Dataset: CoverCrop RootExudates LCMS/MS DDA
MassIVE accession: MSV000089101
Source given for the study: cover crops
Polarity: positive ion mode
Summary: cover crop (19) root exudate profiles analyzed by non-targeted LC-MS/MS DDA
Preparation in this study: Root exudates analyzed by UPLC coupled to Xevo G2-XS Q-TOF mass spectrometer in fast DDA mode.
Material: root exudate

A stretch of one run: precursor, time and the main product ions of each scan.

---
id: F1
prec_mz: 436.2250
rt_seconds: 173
mass_to_charge: [280.166, 292.163, 214.145, 292.177, 419.203, 283.131, 244.150, 178.127, 187.060, 139.087, 320.011, 290.156, 304.153, 133.992, 214.089, 359.140, 206.048, 113.118, 257.143, 281.175, 293.142, 228.963]
i: [100, 45, 12, 12, 10, 9, 9, 9, 8, 8, 8, 7, 6, 6, 5, 5, 5, 5, 5, 5, 5, 5]

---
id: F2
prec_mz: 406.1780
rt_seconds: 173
mass_to_charge: [388.201, 226.146, 388.175, 362.154, 100.121, 370.191, 244.167, 108.052, 344.213, 139.076, 262.161, 86.099, 370.176, 235.957, 268.155, 389.187, 109.029, 389.200, 299.873, 210.997, 244.155, 208.127]
i: [100, 78, 20, 19, 18, 17, 16, 16, 15, 15, 15, 15, 14, 13, 13, 13, 12, 11, 11, 11, 10, 10]

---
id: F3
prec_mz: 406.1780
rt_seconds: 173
mass_to_charge: [370.190, 388.191, 226.147, 126.063, 389.202, 181.027, 244.150, 226.137, 203.076, 144.072, 137.066, 275.182, 139.084, 112.107, 144.067, 187.033, 190.122, 139.067, 121.070, 243.129, 278.895, 265.075]
i: [100, 71, 60, 43, 40, 33, 29, 27, 26, 21, 19, 18, 17, 17, 17, 17, 17, 16, 15, 15, 15, 14]

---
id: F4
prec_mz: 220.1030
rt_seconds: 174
mass_to_charge: [138.058, 92.048, 120.050, 178.973, 202.152, 110.066, 139.057, 121.069, 180.000, 105.051, 119.073, 107.082, 85.053, 204.132, 176.087, 94.029, 84.089, 134.096, 105.038, 94.060, 198.043, 172.112]
i: [100, 24, 13, 12, 12, 12, 11, 10, 10, 9, 9, 8, 8, 8, 8, 8, 7, 7, 7, 6, 6, 6]

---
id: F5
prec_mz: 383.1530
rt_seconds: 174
mass_to_charge: [205.048, 249.085, 206.057, 205.059, 295.092, 114.092, 293.126, 365.135, 249.070, 244.007, 192.078, 204.979, 353.240, 206.044, 218.078, 87.097, 238.155, 351.143, 250.087, 193.078, 338.118, 113.073]
i: [100, 58, 44, 41, 32, 15, 13, 13, 13, 13, 12, 11, 11, 10, 10, 10, 10, 9, 8, 8, 8, 8]

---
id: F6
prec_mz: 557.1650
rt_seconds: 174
mass_to_charge: [331.104, 249.070, 459.208, 226.976, 527.164, 528.172, 457.207, 226.963, 317.991, 214.142, 499.911, 391.083, 378.110, 182.974, 116.066, 521.232, 289.343, 374.968, 185.040, 295.217, 138.051, 244.960]
i: [100, 62, 47, 31, 30, 28, 24, 21, 16, 14, 14, 14, 13, 13, 12, 11, 10, 10, 10, 10, 10, 10]

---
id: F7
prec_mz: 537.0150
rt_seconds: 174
mass_to_charge: [204.983, 520.242, 353.001, 371.007, 160.990, 205.982, 157.048, 214.147, 232.154, 388.193, 371.025, 161.063, 205.994, 115.040, 520.270, 161.001, 393.131, 519.033, 346.178, 502.274, 361.194, 214.138]
i: [100, 13, 12, 8, 6, 5, 5, 5, 5, 4, 4, 3, 2, 2, 2, 2, 2, 2, 2, 2, 2, 2]

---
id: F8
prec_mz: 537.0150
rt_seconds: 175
mass_to_charge: [204.983, 353.000, 214.154, 520.232, 97.031, 205.990, 157.050, 520.254, 157.059, 371.000, 160.990, 311.894, 406.956, 410.201, 388.201, 160.997, 175.056, 510.159, 388.187, 115.037, 258.018, 520.139]
i: [100, 28, 19, 13, 10, 8, 7, 7, 6, 6, 5, 5, 4, 4, 4, 4, 4, 4, 4, 3, 3, 3]

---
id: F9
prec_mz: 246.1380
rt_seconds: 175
mass_to_charge: [85.029, 168.006, 146.126, 201.092, 170.096, 118.078, 154.122, 128.072, 142.061, 131.089, 132.003, 147.013, 159.062, 90.051, 145.089, 165.098, 212.083, 110.968, 121.039, 166.071, 191.098, 219.193]
i: [100, 27, 22, 10, 8, 7, 7, 7, 7, 7, 7, 7, 7, 7, 7, 7, 7, 6, 6, 6, 6, 6]

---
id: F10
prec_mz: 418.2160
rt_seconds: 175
mass_to_charge: [400.240, 364.215, 208.143, 382.217, 383.224, 208.132, 382.239, 244.156, 126.060, 190.123, 313.111, 401.227, 142.125, 287.135, 226.141, 108.046, 108.081, 237.965, 209.127, 286.161, 373.193, 187.044]
i: [100, 75, 50, 43, 35, 32, 17, 17, 17, 17, 15, 15, 13, 13, 13, 12, 12, 12, 11, 10, 10, 7]

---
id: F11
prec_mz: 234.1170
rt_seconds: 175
mass_to_charge: [152.070, 153.074, 93.065, 152.914, 217.120, 106.073, 154.966, 149.020, 134.015, 108.085, 92.052, 136.038, 179.101, 134.055, 216.132, 93.058, 138.964, 109.064, 121.072, 132.085, 133.100, 146.100]
i: [100, 16, 15, 13, 12, 10, 9, 8, 7, 7, 7, 7, 6, 6, 6, 6, 6, 5, 5, 5, 5, 5]

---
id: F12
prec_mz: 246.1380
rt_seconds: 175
mass_to_charge: [85.029, 164.044, 107.066, 165.040, 146.081, 131.022, 185.130, 103.081, 135.050, 110.073, 132.062, 165.071, 229.063, 124.088, 164.109, 183.161, 73.005, 98.099, 127.076, 132.083, 228.078, 103.075]
i: [100, 12, 11, 10, 9, 9, 8, 8, 6, 6, 6, 5, 5, 5, 4, 4, 4, 4, 4, 4, 4, 4]

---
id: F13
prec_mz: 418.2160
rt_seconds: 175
mass_to_charge: [382.223, 364.219, 400.238, 208.133, 364.208, 126.062, 108.079, 400.224, 401.229, 400.260, 226.160, 177.116, 383.237, 286.164, 226.141, 210.065, 127.076, 259.118, 116.078, 279.078, 383.214, 259.128]
i: [100, 56, 42, 41, 23, 16, 15, 15, 13, 11, 11, 11, 10, 9, 9, 8, 8, 7, 7, 6, 6, 6]

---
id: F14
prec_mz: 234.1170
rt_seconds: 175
mass_to_charge: [152.072, 105.036, 120.090, 153.072, 122.055, 93.058, 116.055, 134.054, 153.080, 101.019, 180.022, 108.046, 149.074, 193.100, 93.988, 134.091, 175.927, 217.107, 99.006, 206.041, 105.029, 116.934]
i: [100, 22, 18, 14, 10, 9, 8, 7, 7, 7, 7, 7, 6, 6, 6, 6, 6, 6, 6, 6, 6, 6]

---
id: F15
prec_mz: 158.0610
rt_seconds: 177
mass_to_charge: [143.074, 115.054, 115.063, 91.054, 142.067, 116.050, 130.067, 116.065, 130.059, 144.073, 72.941, 140.046, 156.085, 117.058, 72.988, 89.045, 131.083, 130.077, 131.069, 112.900, 63.017, 108.063]
i: [100, 36, 29, 18, 17, 13, 11, 8, 6, 6, 5, 5, 5, 5, 2, 2, 2, 2, 2, 2, 2, 2]

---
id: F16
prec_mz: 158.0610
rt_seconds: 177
mass_to_charge: [143.073, 115.056, 142.068, 140.054, 156.079, 116.063, 116.053, 130.067, 91.052, 72.987, 93.062, 141.070, 91.061, 127.055, 129.066, 142.059, 144.079, 141.059, 89.064, 97.990, 103.046, 118.071]
i: [100, 64, 24, 15, 13, 10, 10, 10, 7, 7, 7, 6, 6, 6, 5, 5, 5, 4, 4, 3, 3, 3]

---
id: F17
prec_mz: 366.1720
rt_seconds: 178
mass_to_charge: [281.157, 281.143, 120.084, 200.035, 263.135, 315.103, 144.071, 263.148, 245.121, 152.077, 235.073, 262.141, 194.019, 306.144, 268.134, 353.729, 99.064, 137.057, 151.129, 177.070, 310.187, 348.183]
i: [100, 76, 75, 37, 37, 36, 34, 34, 29, 27, 27, 27, 25, 25, 24, 24, 22, 22, 22, 22, 22, 22]

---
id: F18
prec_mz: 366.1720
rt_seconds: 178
mass_to_charge: [281.149, 138.056, 282.155, 267.190, 156.061, 307.039, 274.154, 264.128, 336.182, 215.096, 209.081, 157.045, 349.176, 197.080, 349.187, 161.130, 262.137, 279.865, 268.014, 273.128, 218.082, 262.015]
i: [100, 24, 23, 19, 18, 17, 16, 12, 12, 11, 11, 11, 11, 10, 10, 10, 10, 10, 9, 9, 9, 9]

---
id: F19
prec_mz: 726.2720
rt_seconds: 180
mass_to_charge: [726.274, 594.254, 596.209, 594.240, 428.123, 236.131, 528.148, 475.228, 580.214, 634.228, 132.062, 558.238, 720.668, 507.517, 261.006, 607.466, 644.193, 241.058, 709.267, 276.966, 428.104, 467.237]
i: [100, 24, 18, 15, 15, 11, 10, 9, 8, 8, 8, 7, 6, 6, 6, 6, 6, 5, 5, 5, 5, 5]

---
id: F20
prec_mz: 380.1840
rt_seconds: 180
mass_to_charge: [266.161, 266.183, 108.052, 265.192, 226.958, 181.106, 279.020, 301.120, 190.054, 259.059, 139.075, 150.058, 254.122, 277.113, 291.077, 363.192, 256.126, 127.071, 136.107, 147.123, 199.036, 234.163]
i: [100, 99, 72, 63, 51, 49, 49, 45, 43, 43, 38, 38, 38, 37, 37, 35, 34, 32, 32, 32, 32, 32]

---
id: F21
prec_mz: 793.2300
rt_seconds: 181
mass_to_charge: [793.239, 499.092, 467.058, 626.244, 454.072, 410.046, 466.046, 686.055, 375.068, 776.070, 607.157, 741.207, 346.016, 302.147, 706.632, 510.109, 616.276, 140.063, 326.165, 429.154, 695.169, 415.004]
i: [100, 8, 8, 7, 4, 4, 3, 3, 3, 3, 3, 3, 3, 2, 2, 2, 2, 2, 2, 2, 2, 2]

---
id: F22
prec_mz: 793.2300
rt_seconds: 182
mass_to_charge: [793.234, 678.745, 458.176, 447.107, 318.142, 453.039, 627.603, 693.098, 172.041, 433.129, 193.053, 559.716, 654.777, 134.019, 683.292, 749.065, 377.945, 485.078, 636.044, 776.263, 404.210, 542.556]
i: [100, 2, 1, 1, 1, 1, 1, 1, 1, 1, 1, 1, 1, 1, 1, 1, 1, 1, 1, 1, 1, 1]

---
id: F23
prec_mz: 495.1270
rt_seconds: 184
mass_to_charge: [375.210, 415.200, 476.241, 375.167, 449.234, 284.186, 140.065, 206.022, 243.065, 293.127, 331.101, 417.225, 434.217, 436.136, 183.101, 454.030, 478.232, 246.791, 257.131, 385.130, 441.755, 114.092]
i: [100, 84, 74, 70, 70, 67, 65, 65, 65, 63, 58, 58, 56, 56, 54, 54, 54, 51, 51, 51, 51, 49]

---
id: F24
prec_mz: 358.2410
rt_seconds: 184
mass_to_charge: [213.196, 340.256, 322.243, 114.093, 83.090, 100.115, 126.093, 322.262, 100.108, 117.141, 215.142, 210.154, 214.201, 190.101, 323.250, 209.163, 285.148, 222.167, 225.170, 114.101, 196.171, 230.238]
i: [100, 51, 41, 37, 36, 36, 31, 31, 24, 21, 18, 17, 17, 14, 14, 13, 13, 13, 12, 12, 12, 10]

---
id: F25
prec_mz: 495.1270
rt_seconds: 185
mass_to_charge: [452.228, 424.201, 433.255, 288.067, 460.226, 177.087, 375.202, 477.214, 282.164, 398.100, 163.057, 275.101, 227.098, 425.054, 348.118, 435.140, 255.050, 301.120, 220.143, 262.130, 281.264, 317.189]
i: [100, 93, 85, 66, 62, 56, 49, 48, 42, 42, 35, 34, 33, 33, 32, 32, 31, 31, 29, 29, 29, 29]

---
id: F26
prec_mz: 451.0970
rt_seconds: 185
mass_to_charge: [331.173, 297.103, 287.825, 350.216, 433.222, 353.163, 348.207, 330.802, 221.044, 406.263, 290.158, 394.070, 266.989, 415.061, 281.089, 298.691, 354.125, 390.160, 357.216, 368.794, 229.165, 250.133]
i: [100, 25, 24, 22, 22, 21, 17, 16, 15, 14, 13, 13, 12, 12, 12, 11, 11, 11, 11, 11, 11, 11]

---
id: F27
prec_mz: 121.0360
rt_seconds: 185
mass_to_charge: [77.040, 91.055, 103.060, 103.051, 78.046, 102.049, 92.047, 94.032, 51.023, 102.042, 65.037, 104.056]
i: [100, 29, 17, 12, 8, 7, 4, 4, 4, 4, 4, 3]

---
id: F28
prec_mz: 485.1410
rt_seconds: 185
mass_to_charge: [339.110, 314.094, 276.086, 404.203, 308.043, 165.059, 281.116, 230.146, 403.110, 193.083, 227.184, 423.357, 284.992, 369.212, 260.085, 267.056, 327.154, 401.108, 466.104, 177.061, 326.176, 364.778]
i: [100, 98, 80, 73, 71, 67, 57, 47, 47, 45, 45, 45, 43, 43, 41, 41, 41, 41, 41, 39, 39, 39]

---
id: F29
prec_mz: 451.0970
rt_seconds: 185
mass_to_charge: [331.177, 434.214, 191.076, 249.176, 408.270, 352.163, 361.140, 332.193, 259.067, 433.229, 219.058, 268.174, 292.166, 241.079, 264.130, 295.163, 112.109, 407.206, 388.055, 304.114, 374.037, 227.083]
i: [100, 70, 57, 38, 33, 28, 27, 26, 25, 25, 25, 25, 24, 23, 23, 23, 22, 21, 20, 20, 20, 19]

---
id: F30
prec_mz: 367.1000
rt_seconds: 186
mass_to_charge: [277.096, 233.073, 189.044, 321.117, 322.126, 267.096, 321.137, 189.036, 234.066, 233.060, 95.020, 121.082, 215.067, 169.097, 210.012, 222.123, 190.043, 278.094, 339.159, 239.133, 273.039, 291.150]
i: [100, 78, 68, 36, 26, 21, 18, 18, 14, 14, 13, 11, 10, 10, 10, 9, 9, 9, 9, 8, 8, 8]

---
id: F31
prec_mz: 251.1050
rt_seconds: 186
mass_to_charge: [121.030, 109.071, 162.102, 173.115, 84.958, 114.089, 114.094, 93.042, 172.070, 159.100, 129.071, 143.080, 158.103, 178.114, 149.100, 121.094, 134.037, 129.034, 172.101, 136.983, 201.041, 72.081]
i: [100, 20, 14, 13, 11, 10, 9, 9, 9, 9, 9, 9, 9, 8, 7, 7, 7, 7, 7, 6, 6, 6]

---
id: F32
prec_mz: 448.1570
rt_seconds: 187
mass_to_charge: [430.170, 211.972, 155.040, 139.091, 261.114, 330.092, 295.951, 153.049, 86.097, 290.018, 356.998, 361.995, 178.075, 202.104, 249.927, 275.111, 344.991, 387.168, 109.066, 430.249, 213.124, 367.053]
i: [100, 16, 16, 12, 12, 10, 10, 9, 8, 8, 8, 8, 8, 8, 8, 8, 8, 8, 7, 7, 7, 7]

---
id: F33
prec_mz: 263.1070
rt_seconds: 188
mass_to_charge: [120.084, 116.069, 120.074, 123.058, 165.067, 103.054, 131.064, 163.051, 70.067, 70.062, 182.055, 181.007, 153.141, 146.101, 121.087, 177.967, 189.135, 189.037, 245.118, 132.081, 117.032, 69.055]
i: [100, 31, 24, 20, 16, 15, 11, 11, 11, 11, 10, 10, 10, 9, 9, 8, 8, 7, 7, 7, 6, 6]

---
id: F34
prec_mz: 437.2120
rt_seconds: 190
mass_to_charge: [292.179, 292.165, 280.165, 112.121, 294.156, 353.229, 274.061, 421.198, 303.076, 347.173, 293.162, 171.124, 347.195, 221.129, 205.119, 148.066, 205.055, 128.068, 155.056, 138.046, 281.099, 378.206]
i: [100, 71, 62, 53, 34, 33, 27, 26, 25, 24, 21, 20, 20, 20, 19, 19, 19, 17, 17, 16, 16, 16]

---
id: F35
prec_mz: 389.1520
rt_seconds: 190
mass_to_charge: [183.043, 334.078, 241.096, 371.197, 120.050, 200.091, 360.108, 227.071, 241.015, 208.148, 230.052, 354.213, 180.080, 158.092, 256.159, 356.113, 138.053, 273.100, 178.052, 251.053, 263.103, 362.125]
i: [100, 72, 59, 56, 45, 42, 41, 40, 38, 34, 30, 30, 29, 28, 26, 26, 25, 25, 23, 22, 22, 22]

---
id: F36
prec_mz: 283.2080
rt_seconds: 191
mass_to_charge: [112.112, 140.144, 100.118, 83.087, 111.085, 172.131, 100.110, 184.139, 238.123, 224.117, 102.057, 134.103, 113.118, 154.123, 90.063, 127.074, 83.082, 247.149, 138.131, 250.018, 184.128, 100.076]
i: [100, 16, 12, 10, 9, 7, 6, 5, 5, 4, 4, 4, 3, 3, 3, 3, 3, 3, 3, 3, 3, 2]

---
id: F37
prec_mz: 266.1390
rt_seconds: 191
mass_to_charge: [139.071, 139.080, 125.072, 167.071, 185.048, 149.039, 155.084, 72.079, 266.135, 121.070, 135.006, 175.051, 237.155, 127.074, 185.087, 237.205, 93.069, 108.050, 164.146, 203.095, 78.035, 202.087]
i: [100, 29, 14, 10, 10, 9, 9, 8, 7, 6, 6, 6, 6, 6, 6, 6, 5, 5, 5, 5, 5, 5]

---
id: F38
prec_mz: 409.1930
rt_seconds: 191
mass_to_charge: [266.199, 287.120, 211.067, 141.111, 182.084, 306.220, 172.025, 409.190, 393.169, 243.121, 391.098, 203.162, 292.131, 211.093, 257.115, 279.060, 283.960, 96.087, 118.084, 203.109, 392.220, 349.138]
i: [100, 91, 88, 80, 74, 70, 67, 65, 63, 56, 53, 52, 52, 41, 41, 41, 41, 39, 38, 38, 38, 36]

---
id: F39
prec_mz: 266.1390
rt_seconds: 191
mass_to_charge: [139.072, 139.083, 167.060, 248.169, 167.071, 77.041, 108.051, 206.154, 223.191, 165.044, 103.046, 112.113, 190.036, 84.054, 112.119, 250.163, 111.037, 204.131, 231.015, 252.743, 148.058, 188.072]
i: [100, 23, 13, 11, 8, 7, 7, 7, 6, 6, 6, 4, 4, 4, 4, 4, 4, 4, 4, 4, 4, 4]

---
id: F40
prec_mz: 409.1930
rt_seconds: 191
mass_to_charge: [312.167, 167.033, 166.058, 139.095, 392.217, 326.964, 263.109, 237.955, 191.013, 247.142, 233.785, 363.127, 191.082, 285.109, 357.401, 170.085, 203.057, 212.118, 391.101, 164.067, 305.077, 319.130]
i: [100, 96, 76, 75, 75, 73, 67, 65, 63, 63, 61, 61, 59, 53, 53, 51, 51, 49, 49, 47, 47, 47]

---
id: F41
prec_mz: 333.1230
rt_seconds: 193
mass_to_charge: [273.138, 256.096, 159.050, 101.043, 244.101, 230.979, 274.182, 293.084, 113.024, 121.025, 165.053, 242.013, 315.212, 139.072, 289.139, 306.095, 188.041, 216.052, 233.085, 244.131, 168.085, 287.098]
i: [100, 77, 75, 71, 69, 67, 64, 61, 59, 54, 49, 49, 49, 46, 46, 44, 43, 43, 43, 43, 41, 41]

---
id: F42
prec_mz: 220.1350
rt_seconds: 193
mass_to_charge: [138.094, 123.068, 138.087, 123.074, 128.066, 192.137, 132.079, 79.049, 119.052, 124.042, 146.095, 220.138, 139.043, 161.114, 93.053, 135.046, 171.019, 179.031, 191.039, 158.013, 79.057, 146.032]
i: [100, 94, 43, 24, 19, 13, 12, 11, 11, 10, 9, 9, 9, 9, 8, 8, 8, 8, 8, 8, 7, 7]

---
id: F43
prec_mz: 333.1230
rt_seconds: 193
mass_to_charge: [186.136, 231.092, 256.097, 245.093, 153.083, 273.125, 217.153, 244.100, 234.126, 116.113, 131.047, 146.088, 147.041, 315.158, 217.143, 251.056, 255.877, 139.082, 171.088, 187.069, 151.078, 237.069]
i: [100, 51, 50, 48, 36, 36, 33, 32, 32, 31, 30, 28, 25, 24, 23, 22, 22, 22, 22, 21, 20, 20]

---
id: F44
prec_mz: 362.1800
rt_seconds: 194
mass_to_charge: [208.134, 344.213, 126.055, 326.194, 319.139, 345.220, 344.202, 244.162, 232.066, 83.087, 112.113, 261.831, 142.036, 72.044, 187.063, 247.136, 317.160, 143.021, 327.211, 209.132, 240.041, 335.231]
i: [100, 87, 74, 74, 64, 42, 39, 35, 29, 28, 28, 25, 20, 20, 19, 19, 19, 18, 16, 16, 16, 16]

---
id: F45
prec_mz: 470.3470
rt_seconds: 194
mass_to_charge: [227.177, 244.197, 210.159, 114.092, 100.116, 360.202, 322.261, 293.094, 326.293, 259.097, 114.097, 341.272, 108.086, 334.103, 228.169, 327.218, 383.435, 385.115, 345.160, 128.077, 271.118, 318.946]
i: [100, 80, 79, 75, 72, 69, 61, 57, 55, 44, 37, 36, 33, 33, 32, 32, 31, 31, 29, 26, 25, 24]

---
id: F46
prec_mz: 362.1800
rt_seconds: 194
mass_to_charge: [344.207, 208.135, 326.191, 126.055, 319.140, 231.028, 317.161, 344.222, 304.114, 127.077, 308.182, 137.048, 185.025, 226.144, 245.153, 345.223, 126.063, 344.146, 164.074, 231.090, 244.151, 212.136]
i: [100, 68, 58, 35, 34, 32, 31, 30, 29, 26, 25, 24, 24, 23, 22, 21, 19, 18, 18, 18, 18, 17]

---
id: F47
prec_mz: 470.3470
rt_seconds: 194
mass_to_charge: [227.176, 453.346, 228.187, 199.007, 340.259, 151.047, 452.361, 304.112, 322.264, 244.200, 306.980, 169.103, 354.245, 213.194, 355.065, 320.075, 121.085, 337.229, 390.154, 352.717, 406.932, 329.191]
i: [100, 99, 61, 38, 38, 35, 31, 30, 26, 25, 25, 23, 23, 22, 21, 21, 19, 19, 19, 18, 18, 17]

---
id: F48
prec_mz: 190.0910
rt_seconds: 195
mass_to_charge: [148.115, 146.096, 120.082, 162.090, 147.106, 148.108, 163.104, 128.072, 122.082, 89.045, 132.078, 146.107, 117.071, 173.104, 97.015, 163.090, 133.088, 121.089, 135.101, 119.050, 160.118, 172.117]
i: [100, 96, 84, 79, 76, 55, 21, 21, 21, 20, 18, 14, 13, 13, 13, 12, 11, 9, 8, 8, 7, 7]

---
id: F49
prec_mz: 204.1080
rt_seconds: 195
mass_to_charge: [161.120, 160.115, 162.123, 130.056, 176.104, 130.069, 132.081, 158.095, 96.060, 115.057, 159.100, 109.079, 160.075, 202.119, 142.063, 163.128, 175.133, 159.074, 78.990, 132.050, 146.091, 118.031]
i: [100, 84, 37, 36, 30, 29, 18, 15, 15, 15, 13, 13, 12, 12, 11, 11, 11, 10, 9, 9, 9, 9]

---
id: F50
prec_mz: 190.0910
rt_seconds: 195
mass_to_charge: [148.115, 146.096, 147.105, 162.090, 188.108, 91.058, 131.081, 133.086, 120.084, 77.044, 120.078, 162.107, 118.067, 186.104, 108.960, 94.064, 144.044, 149.114, 163.100, 116.062, 115.006, 132.084]
i: [100, 71, 66, 55, 26, 23, 18, 16, 12, 10, 8, 8, 8, 8, 7, 7, 7, 6, 6, 6, 6, 5]

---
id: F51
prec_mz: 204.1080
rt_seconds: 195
mass_to_charge: [176.108, 162.129, 161.122, 131.054, 160.109, 143.054, 186.128, 160.115, 123.099, 162.122, 162.138, 134.104, 97.029, 131.064, 89.040, 145.090, 148.116, 163.141, 79.057, 132.040, 171.101, 204.108]
i: [100, 56, 41, 39, 33, 32, 25, 21, 20, 20, 15, 15, 15, 15, 14, 14, 13, 13, 12, 12, 12, 12]

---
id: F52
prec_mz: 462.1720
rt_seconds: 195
mass_to_charge: [444.189, 236.131, 362.222, 445.174, 445.204, 111.047, 190.126, 276.130, 314.174, 418.247, 154.065, 401.180, 272.151, 426.184, 445.075, 258.118, 377.212, 154.056, 421.122, 147.069, 415.139, 147.062]
i: [100, 34, 14, 13, 11, 9, 9, 9, 8, 8, 8, 8, 8, 8, 8, 7, 7, 7, 7, 7, 7, 7]

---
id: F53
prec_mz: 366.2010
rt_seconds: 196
mass_to_charge: [324.158, 349.185, 348.178, 213.137, 248.104, 239.144, 236.968, 266.182, 266.197, 151.046, 99.047, 126.056, 133.089, 228.162, 302.194, 288.104, 240.167, 216.144, 241.010, 266.136, 295.130, 325.110]
i: [100, 78, 72, 66, 62, 60, 57, 57, 57, 56, 53, 53, 53, 49, 43, 40, 38, 37, 37, 37, 37, 37]

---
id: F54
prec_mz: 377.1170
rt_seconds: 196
mass_to_charge: [319.137, 215.132, 290.942, 151.025, 200.144, 215.118, 84.083, 317.031, 184.105, 260.056, 272.090, 164.112, 320.140, 233.047, 270.937, 215.044, 267.182, 291.938, 248.136, 273.090, 279.130, 139.073]
i: [100, 30, 23, 15, 11, 10, 10, 10, 9, 9, 9, 9, 9, 8, 7, 7, 7, 7, 6, 6, 6, 5]

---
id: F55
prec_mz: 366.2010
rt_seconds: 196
mass_to_charge: [266.186, 215.144, 89.059, 239.145, 143.034, 225.077, 206.138, 313.120, 126.054, 284.148, 170.053, 295.125, 306.153, 267.079, 151.043, 173.132, 190.058, 120.082, 205.091, 284.117, 351.151, 173.061]
i: [100, 88, 82, 69, 60, 57, 56, 56, 54, 53, 50, 49, 49, 47, 42, 42, 40, 39, 36, 36, 36, 35]

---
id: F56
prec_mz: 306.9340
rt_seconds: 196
mass_to_charge: [177.055, 145.029, 114.100, 178.057, 163.081, 131.054, 117.041, 149.023, 136.072, 124.969, 193.969, 219.993, 173.107, 189.000, 244.074, 289.136, 258.971, 178.091, 226.122, 112.122, 117.032, 224.105]
i: [100, 53, 12, 10, 7, 7, 6, 6, 5, 4, 4, 4, 4, 4, 4, 3, 3, 3, 3, 3, 3, 3]

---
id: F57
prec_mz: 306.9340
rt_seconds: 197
mass_to_charge: [177.057, 145.029, 192.140, 177.045, 178.061, 145.023, 248.134, 149.028, 193.969, 121.024, 129.068, 146.029, 225.084, 290.154, 225.096, 117.032, 149.016, 177.019, 168.032, 180.965, 126.087, 146.036]
i: [100, 42, 15, 14, 12, 12, 10, 9, 8, 8, 8, 7, 7, 6, 6, 6, 6, 6, 6, 6, 6, 6]

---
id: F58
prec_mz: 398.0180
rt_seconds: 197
mass_to_charge: [357.021, 357.003, 267.027, 311.010, 358.023, 224.211, 168.952, 341.122, 268.115, 283.016, 315.934, 226.022, 313.022, 323.059, 131.072, 241.043, 273.085, 323.130, 114.094, 295.152, 199.123, 235.071]
i: [100, 15, 13, 13, 11, 7, 7, 7, 7, 6, 6, 5, 5, 5, 5, 5, 5, 5, 5, 5, 4, 4]

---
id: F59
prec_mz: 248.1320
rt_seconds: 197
mass_to_charge: [166.087, 148.083, 167.085, 92.050, 149.082, 107.065, 122.050, 167.097, 83.094, 91.054, 107.071, 230.149, 208.064, 133.088, 122.101, 77.040, 190.056, 125.060, 186.122, 93.054, 130.068, 192.147]
i: [100, 23, 10, 7, 5, 4, 4, 4, 4, 3, 3, 3, 3, 3, 3, 3, 3, 2, 2, 2, 2, 2]

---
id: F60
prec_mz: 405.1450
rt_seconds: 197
mass_to_charge: [152.068, 317.152, 154.973, 215.016, 137.061, 263.182, 310.111, 130.041, 183.009, 222.015, 276.100, 169.102, 306.170, 322.893, 325.287, 221.991, 248.037, 285.019, 289.113, 299.070, 146.984, 253.131]
i: [100, 95, 83, 80, 78, 64, 59, 58, 54, 53, 47, 46, 46, 46, 46, 44, 44, 44, 44, 44, 42, 42]

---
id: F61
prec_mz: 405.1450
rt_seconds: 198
mass_to_charge: [259.120, 164.117, 269.103, 228.142, 315.117, 327.074, 244.155, 355.082, 222.117, 149.021, 259.127, 328.167, 218.013, 243.125, 365.154, 238.121, 334.212, 388.192, 319.145, 193.975, 220.957, 126.088]
i: [100, 87, 87, 85, 77, 70, 67, 57, 55, 54, 52, 50, 48, 47, 47, 45, 44, 44, 42, 41, 41, 39]

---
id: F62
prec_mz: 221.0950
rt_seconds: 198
mass_to_charge: [121.039, 139.050, 121.046, 140.078, 103.064, 128.068, 121.068, 121.075, 78.041, 137.058, 179.101, 121.082, 204.026, 139.008, 131.109, 139.095, 193.848, 136.106, 165.037, 164.120, 118.074, 120.083]
i: [100, 37, 35, 25, 23, 18, 15, 13, 10, 10, 10, 9, 9, 9, 9, 9, 9, 8, 8, 8, 7, 7]

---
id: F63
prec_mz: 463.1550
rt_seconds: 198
mass_to_charge: [190.123, 108.082, 401.180, 445.188, 446.254, 55.059, 335.218, 157.086, 236.141, 191.128, 321.162, 236.124, 405.246, 277.114, 299.190, 381.979, 216.967, 226.177, 311.154, 208.151, 393.249, 185.026]
i: [100, 87, 67, 47, 44, 40, 36, 34, 34, 33, 33, 30, 29, 28, 28, 27, 26, 26, 26, 25, 25, 25]
